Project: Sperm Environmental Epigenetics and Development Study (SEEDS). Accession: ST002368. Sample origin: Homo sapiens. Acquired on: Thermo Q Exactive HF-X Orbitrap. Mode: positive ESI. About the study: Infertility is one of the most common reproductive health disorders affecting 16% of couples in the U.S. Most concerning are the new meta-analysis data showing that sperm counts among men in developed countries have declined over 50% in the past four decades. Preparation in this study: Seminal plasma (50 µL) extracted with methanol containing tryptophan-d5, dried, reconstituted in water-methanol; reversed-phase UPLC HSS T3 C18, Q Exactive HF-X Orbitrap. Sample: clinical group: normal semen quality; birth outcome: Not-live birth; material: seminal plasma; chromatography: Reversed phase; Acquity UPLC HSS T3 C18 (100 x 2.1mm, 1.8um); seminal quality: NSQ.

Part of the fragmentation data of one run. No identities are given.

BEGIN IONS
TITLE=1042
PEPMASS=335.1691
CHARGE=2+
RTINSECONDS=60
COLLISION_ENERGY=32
72.0809 225
84.0445 65
84.0809 47
102.0552 59
110.0714 732
129.1022 40
156.0770 380
239.1506 167
241.1301 60
256.1768 57
312.1668 131
326.1647 40
326.6595 39
335.1702 999
357.2257 48
385.2182 51
486.2660 97
514.2640 95
END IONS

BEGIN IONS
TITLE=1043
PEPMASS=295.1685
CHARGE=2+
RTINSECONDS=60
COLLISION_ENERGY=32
70.0654 213
72.0809 999
84.0443 164
84.0810 180
88.0397 334
98.0241 245
110.0712 195
112.0873 233
129.1023 487
140.0342 374
141.0660 133
143.1184 233
175.1193 295
259.0376 205
290.1455 114
370.1348 144
419.2221 167
490.2632 191
END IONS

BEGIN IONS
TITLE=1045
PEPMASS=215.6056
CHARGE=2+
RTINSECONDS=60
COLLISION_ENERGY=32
70.0652 551
72.0811 205
84.0445 240
84.0809 392
96.0449 142
100.0395 133
112.0872 366
128.0828 327
141.0676 141
150.0186 356
153.5649 142
173.0815 337
173.9852 453
175.1188 367
185.8984 169
186.0879 222
197.0573 148
198.0654 999
END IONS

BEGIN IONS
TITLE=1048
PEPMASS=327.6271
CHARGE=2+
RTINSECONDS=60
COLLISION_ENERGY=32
84.0444 849
84.0806 387
88.0393 506
102.0548 350
110.0719 999
113.0709 177
129.1021 313
130.0498 232
133.0608 207
195.0872 156
199.0712 290
253.0925 153
295.7890 324
296.1232 137
315.4656 135
333.0820 195
359.6667 135
424.1899 129
END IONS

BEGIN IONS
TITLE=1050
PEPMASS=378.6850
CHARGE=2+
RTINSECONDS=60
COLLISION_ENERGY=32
74.0601 196
84.0444 163
101.0710 99
102.0550 125
130.0500 95
140.0706 281
148.0605 216
159.0765 57
168.0654 183
170.0448 44
185.0921 148
203.1026 999
204.1055 81
213.0870 55
231.0975 987
232.1005 90
241.0818 83
259.0924 158
END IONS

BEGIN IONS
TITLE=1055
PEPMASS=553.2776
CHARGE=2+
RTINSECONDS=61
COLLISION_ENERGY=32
84.0444 280
84.0807 346
110.0715 812
129.1023 895
130.0502 197
147.0762 252
156.0769 999
159.0766 629
203.1014 394
231.0966 344
234.1068 237
240.1383 204
249.0977 267
267.1075 378
270.1084 520
287.1365 212
398.1685 268
531.2447 365
END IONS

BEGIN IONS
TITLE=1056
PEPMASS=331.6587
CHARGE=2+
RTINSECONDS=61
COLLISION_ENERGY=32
60.0446 263
70.0653 506
74.0600 346
84.0444 999
90.0551 206
102.0550 405
112.0869 177
115.0865 229
129.1023 175
202.1244 333
203.1008 287
231.0987 191
247.1393 171
266.6454 222
322.1617 531
322.6576 377
432.2199 361
433.2101 156
END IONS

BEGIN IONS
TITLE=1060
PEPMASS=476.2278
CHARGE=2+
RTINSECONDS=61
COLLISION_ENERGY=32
70.0653 49
84.0444 24
102.0549 66
112.0870 42
115.0861 20
116.0708 20
129.0663 41
147.0764 79
157.0603 24
158.0918 20
166.1131 32
175.0711 38
175.1191 97
230.6357 20
331.2180 24
467.2249 30
467.7188 21
476.2287 999
END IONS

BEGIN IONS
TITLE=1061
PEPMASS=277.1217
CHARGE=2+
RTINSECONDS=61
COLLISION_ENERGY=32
84.0444 999
84.0811 91
102.0549 233
110.0715 577
114.0551 134
130.0499 603
136.0396 117
148.0606 684
156.0771 277
159.0765 146
195.0771 105
213.0857 115
229.5689 103
241.0818 612
249.0984 116
259.0924 842
267.1088 129
268.6088 93
END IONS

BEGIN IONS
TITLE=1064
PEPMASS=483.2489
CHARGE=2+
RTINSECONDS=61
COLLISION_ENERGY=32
84.0445 61
84.0802 45
101.0710 38
110.0717 173
114.0548 30
129.1015 54
133.0613 33
159.0764 147
221.1019 32
270.1074 57
404.2203 43
425.7350 30
431.2709 64
474.2480 36
474.7427 48
483.2507 999
568.3307 65
696.3822 34
END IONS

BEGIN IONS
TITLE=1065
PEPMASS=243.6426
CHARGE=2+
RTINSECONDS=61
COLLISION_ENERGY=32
70.0651 182
72.0808 364
84.0444 999
104.1070 713
110.0719 369
116.0710 162
133.0607 595
144.1019 644
181.0611 440
182.0459 155
196.0973 197
198.1130 848
199.0712 210
209.0557 297
216.1234 261
226.0714 582
227.0652 954
243.6432 210
END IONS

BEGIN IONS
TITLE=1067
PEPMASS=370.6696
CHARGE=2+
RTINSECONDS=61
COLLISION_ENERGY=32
70.0649 103
74.0601 195
84.0446 441
84.0809 731
88.0389 102
102.0551 100
110.0716 999
129.1027 696
129.1227 92
147.1143 96
205.1076 94
209.1401 246
233.1077 118
237.1341 244
301.0360 158
348.6755 256
349.1768 109
370.6736 229
END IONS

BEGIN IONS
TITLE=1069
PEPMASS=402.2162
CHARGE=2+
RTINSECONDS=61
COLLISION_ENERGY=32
84.0445 223
84.0809 563
88.0392 583
99.0556 161
110.0714 922
111.0751 179
129.1023 999
141.0657 210
159.0764 852
160.0789 196
187.0705 219
204.1357 138
240.1339 236
393.2108 681
393.7118 344
508.2362 169
508.7373 566
509.2347 136
END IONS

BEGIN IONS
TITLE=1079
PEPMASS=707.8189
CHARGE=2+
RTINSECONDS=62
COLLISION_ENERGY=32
110.0714 137
129.1020 44
159.0766 52
187.0701 25
253.0921 37
500.2531 79
500.7572 17
553.2039 16
591.2742 19
619.3574 23
650.3001 33
698.8168 41
699.3065 73
699.7946 29
707.8210 999
747.4138 42
862.4420 49
999.4960 23
END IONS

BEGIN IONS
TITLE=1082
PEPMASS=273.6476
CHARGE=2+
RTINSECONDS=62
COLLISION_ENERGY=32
72.0809 267
84.0810 81
121.0285 70
129.1024 999
130.1062 51
157.0967 96
167.0340 62
197.0452 45
222.1240 42
239.1504 120
240.1338 120
372.1893 107
373.1736 143
390.1987 55
END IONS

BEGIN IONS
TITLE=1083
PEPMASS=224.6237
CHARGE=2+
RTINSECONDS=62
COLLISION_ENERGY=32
72.0811 184
84.0808 205
88.0390 114
127.0865 116
129.1023 270
130.0856 116
142.0859 90
147.1128 174
152.0704 84
187.1079 482
207.0333 297
208.0323 373
209.0322 189
210.0100 81
227.0415 999
228.0219 134
229.0055 136
234.1447 322
END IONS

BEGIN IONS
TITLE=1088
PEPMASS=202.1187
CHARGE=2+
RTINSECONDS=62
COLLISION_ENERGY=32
70.0656 123
72.0808 272
84.0444 611
101.0718 67
102.0552 94
116.0695 177
130.9823 88
138.0927 100
140.0701 203
155.9634 152
156.0024 87
156.0668 102
156.1037 87
156.9975 235
173.9729 999
175.1190 904
183.1126 466
274.1864 380
END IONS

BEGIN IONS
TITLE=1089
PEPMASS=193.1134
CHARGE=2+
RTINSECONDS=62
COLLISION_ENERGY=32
56.9651 188
72.0806 64
84.0444 113
84.9597 748
100.9910 779
102.9692 170
119.0018 58
128.9859 979
146.9584 127
146.9966 999
161.0026 54
164.9712 211
165.0074 983
174.9915 953
175.1186 108
183.0170 142
183.1117 44
274.1855 52
END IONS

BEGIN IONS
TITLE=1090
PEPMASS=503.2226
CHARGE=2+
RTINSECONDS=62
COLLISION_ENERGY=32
84.0442 63
84.0811 182
96.0440 45
110.0717 260
129.1022 224
159.0765 155
167.0927 50
195.0860 95
270.1078 52
276.1570 58
357.1011 73
424.1910 40
429.6978 80
430.1986 43
493.7443 56
494.2194 87
494.7129 54
503.2230 999
END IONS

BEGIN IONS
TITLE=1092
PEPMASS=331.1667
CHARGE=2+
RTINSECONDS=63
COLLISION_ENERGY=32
70.0651 184
84.0444 382
84.0810 138
88.0395 147
90.0549 98
102.0552 130
110.0718 145
115.0864 85
202.1234 134
247.1394 88
266.6454 113
292.6351 83
300.4751 169
320.1526 96
322.1628 282
322.6575 171
331.1656 999
431.2227 68
END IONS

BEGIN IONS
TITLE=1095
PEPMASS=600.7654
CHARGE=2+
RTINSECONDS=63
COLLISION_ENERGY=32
84.0806 54
110.0714 234
129.1023 62
159.0764 169
187.0714 56
204.0869 58
253.0900 62
392.7086 102
404.2328 47
507.7360 74
532.3253 60
536.7236 52
543.2572 64
591.7667 95
592.2528 77
600.7671 999
647.3449 60
784.4057 45
END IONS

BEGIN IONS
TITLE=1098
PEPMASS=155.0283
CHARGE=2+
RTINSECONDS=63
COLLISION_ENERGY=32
55.0182 335
56.9651 159
64.9969 132
74.0019 565
83.0071 800
92.0123 210
96.0150 148
100.9913 432
110.0126 596
110.9757 489
119.0180 518
128.9862 999
146.9965 667
165.0069 188
173.0132 166
191.0228 101
201.0069 730
219.0175 156
END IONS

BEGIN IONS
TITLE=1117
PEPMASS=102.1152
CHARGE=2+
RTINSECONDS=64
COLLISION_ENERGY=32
56.0497 354
57.0336 69
57.0577 88
58.0655 165
60.0446 999
71.0731 455
72.0809 224
74.0235 52
74.0597 66
84.0441 112
84.0807 89
84.9596 119
85.0285 578
85.0888 196
87.0680 162
112.1120 163
END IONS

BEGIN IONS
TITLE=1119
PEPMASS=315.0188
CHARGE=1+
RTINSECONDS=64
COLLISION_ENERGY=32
110.0715 51
129.1018 47
142.9820 313
168.9974 79
170.9768 999
188.9874 431
215.0030 492
242.9979 648
END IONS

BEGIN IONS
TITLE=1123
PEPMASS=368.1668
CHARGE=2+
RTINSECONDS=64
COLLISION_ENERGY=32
60.0446 999
84.0443 192
115.0505 376
126.0546 175
138.0553 279
157.0605 415
175.1188 547
185.0560 325
202.0826 498
204.0873 378
304.1607 631
315.6432 180
316.1396 248
350.6512 313
359.1618 305
359.6536 364
433.2021 247
534.2525 576
END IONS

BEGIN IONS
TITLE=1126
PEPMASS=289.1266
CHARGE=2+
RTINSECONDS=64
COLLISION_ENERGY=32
60.0447 649
84.0444 999
84.0808 706
102.0553 175
106.0501 677
108.0444 202
129.1026 969
130.0509 260
136.0394 210
154.0493 426
216.1346 150
223.0706 217
227.1081 218
248.1141 310
257.1188 236
262.1108 280
271.1165 536
291.1683 306
END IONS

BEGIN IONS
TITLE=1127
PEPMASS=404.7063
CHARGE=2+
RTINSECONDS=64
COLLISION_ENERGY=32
84.0445 109
84.0808 104
110.0714 524
129.1020 121
195.0817 37
197.1051 42
249.1512 48
284.6698 170
342.2242 49
350.1466 44
360.1827 105
360.6810 35
369.1885 123
378.1416 64
395.7003 66
396.1971 57
404.7065 999
431.2730 167
END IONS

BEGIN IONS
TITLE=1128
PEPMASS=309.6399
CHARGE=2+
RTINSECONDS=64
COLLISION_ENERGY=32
84.0444 999
84.0808 395
100.9911 228
102.0553 185
110.0720 184
128.9857 359
129.1026 471
130.0501 465
146.9968 234
147.0770 114
154.0502 147
173.0118 386
191.0229 483
199.0716 110
219.0173 385
237.0285 611
280.4862 222
291.6310 117
END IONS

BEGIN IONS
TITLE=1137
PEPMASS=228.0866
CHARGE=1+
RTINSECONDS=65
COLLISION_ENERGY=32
83.0604 100
112.0506 60
140.0707 142
146.0604 98
164.0708 475
182.0810 105
192.0651 55
210.0761 999
228.0840 947
END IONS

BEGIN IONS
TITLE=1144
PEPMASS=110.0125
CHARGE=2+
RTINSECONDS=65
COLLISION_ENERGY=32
55.0178 50
56.0499 43
56.9651 115
68.9973 99
82.0531 70
82.0650 173
83.0603 999
93.0449 708
100.9911 47
128.9858 143
END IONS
